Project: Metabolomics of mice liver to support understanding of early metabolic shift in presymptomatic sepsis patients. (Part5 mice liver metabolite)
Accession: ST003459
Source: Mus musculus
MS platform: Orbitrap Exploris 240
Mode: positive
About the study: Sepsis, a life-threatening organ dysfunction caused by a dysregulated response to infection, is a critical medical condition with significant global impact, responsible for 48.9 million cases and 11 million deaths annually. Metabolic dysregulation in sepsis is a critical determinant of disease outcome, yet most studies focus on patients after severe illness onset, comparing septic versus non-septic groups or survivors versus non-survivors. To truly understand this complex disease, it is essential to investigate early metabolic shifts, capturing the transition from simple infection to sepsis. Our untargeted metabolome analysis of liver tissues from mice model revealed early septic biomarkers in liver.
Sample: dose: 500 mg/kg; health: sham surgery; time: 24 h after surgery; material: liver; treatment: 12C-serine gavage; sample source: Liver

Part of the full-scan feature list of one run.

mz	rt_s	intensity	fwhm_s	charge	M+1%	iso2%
87.080	680	2.6e7	3	-	-	-
87.080	681	2.7e7	18	-	-	-
101.096	681	5.2e6	11	-	-	-
698.264	682	9.7e5	77	-	-	-
87.080	685	2.6e7	3	-	-	-
87.080	690	2.5e7	3	-	-	-
614.484	690	8.3e5	8	1	33	9
570.458	692	9.0e5	8	1	34	6
101.096	694	5.2e6	10	-	-	-
526.431	695	9.1e5	8	1	30	-
482.405	696	8.5e5	9	1	27	-
87.080	698	2.7e7	9	-	-	-
87.080	700	2.6e7	2	-	-	-
87.080	704	2.7e7	10	-	-	-
371.316	704	1.2e6	13	1	27	-
73.065	705	6.3e6	12	-	-	-
101.096	705	5.2e6	11	-	-	-
87.080	711	2.6e7	7	-	-	-
73.065	712	6.2e6	6	-	-	-
485.811	714	3.5e7	3	-	-	-
503.822	714	2.7e7	3	-	-	-
294.920	714	1.0e7	3	-	-	-
163.977	714	2.4e6	3	-	-	-
677.335	714	2.1e6	95	1	35	5
663.454	714	1.8e6	150	1	40	13
507.794	714	1.3e6	3	-	-	-
660.308	714	1.2e6	97	1	32	-
570.458	714	1.1e6	7	1	32	-
526.431	714	1.1e6	7	1	32	-
521.773	714	1.1e6	3	-	-	-
308.899	714	1.1e6	3	-	-	-
440.410	715	1.1e6	5	1	32	-
482.405	716	7.8e5	8	1	30	-
73.065	718	6.3e6	12	-	-	-
101.096	720	5.1e6	13	-	-	-
256.264	731	4.0e6	6	1	19	-
87.080	731	2.7e7	9	1	0	-
101.096	731	5.2e6	13	-	-	-
278.245	731	9.0e5	6	1	16	-
73.065	732	6.6e6	9	-	-	-
73.065	739	6.3e6	12	-	-	-
87.080	740	2.6e7	11	-	-	-
353.266	744	1.1e6	7	1	22	-
101.096	747	5.1e6	16	-	-	-
87.080	750	2.6e7	15	-	-	-
73.065	752	6.2e6	8	-	-	-
101.096	753	5.2e6	5	-	-	-
73.065	756	6.0e6	3	-	-	-
101.096	760	5.1e6	3	-	-	-
87.080	764	2.6e7	5	-	-	-
73.065	773	6.1e6	9	-	-	-
87.080	773	2.6e7	3	-	-	-
282.279	775	1.1e6	7	1	18	-
101.096	779	5.2e6	11	-	-	-
353.266	781	1.8e7	7	1	21	3
331.284	781	1.2e7	6	1	21	2
313.274	781	5.7e6	6	1	19	2
348.311	781	2.3e6	6	1	25	-
369.240	781	1.8e6	6	1	24	-
683.543	781	7.9e5	5	1	43	-
87.080	782	2.7e7	11	-	-	-
73.065	782	6.6e6	15	-	-	-
101.096	788	5.1e6	18	-	-	-
87.080	792	2.6e7	12	-	-	-
485.811	792	2.5e6	3	-	-	-
503.822	792	1.4e6	3	-	-	-
485.811	796	3.9e6	3	-	-	-
503.822	796	2.0e6	3	-	-	-
471.796	796	1.1e6	4	-	-	-
73.065	798	6.2e6	10	-	-	-
73.065	807	6.3e6	4	-	-	-
87.080	808	2.6e7	10	-	-	-
101.096	809	5.0e6	10	-	-	-
101.096	817	5.2e6	12	-	-	-
73.065	820	6.1e6	14	-	-	-
87.080	823	2.7e7	18	-	-	-
87.080	829	2.7e7	13	-	-	-
73.065	829	6.4e6	11	-	-	-
101.096	829	5.3e6	3	-	-	-
73.065	831	6.0e6	6	-	-	-
101.096	831	5.2e6	7	-	-	-
87.080	838	2.5e7	3	-	-	-
87.080	839	2.7e7	10	-	-	-
73.065	839	6.3e6	9	-	-	-
101.096	839	5.2e6	14	-	-	-
485.811	852	3.6e6	3	-	-	-
503.822	852	2.1e6	3	-	-	-
471.796	852	1.0e6	5	-	-	-
470.812	852	7.7e5	4	-	-	-
294.920	852	7.7e5	3	-	-	-
101.096	852	5.2e6	7	-	-	-
87.080	853	2.6e7	3	-	-	-
87.080	857	2.6e7	5	-	-	-
101.096	858	5.1e6	4	-	-	-
101.096	862	5.2e6	28	-	-	-
73.065	866	6.2e6	8	-	-	-
87.080	867	2.6e7	6	-	-	-
73.065	875	6.0e6	4	-	-	-
73.065	876	6.3e6	5	-	-	-
312.326	877	2.9e6	15	1	21	-
73.065	879	6.0e6	5	-	-	-
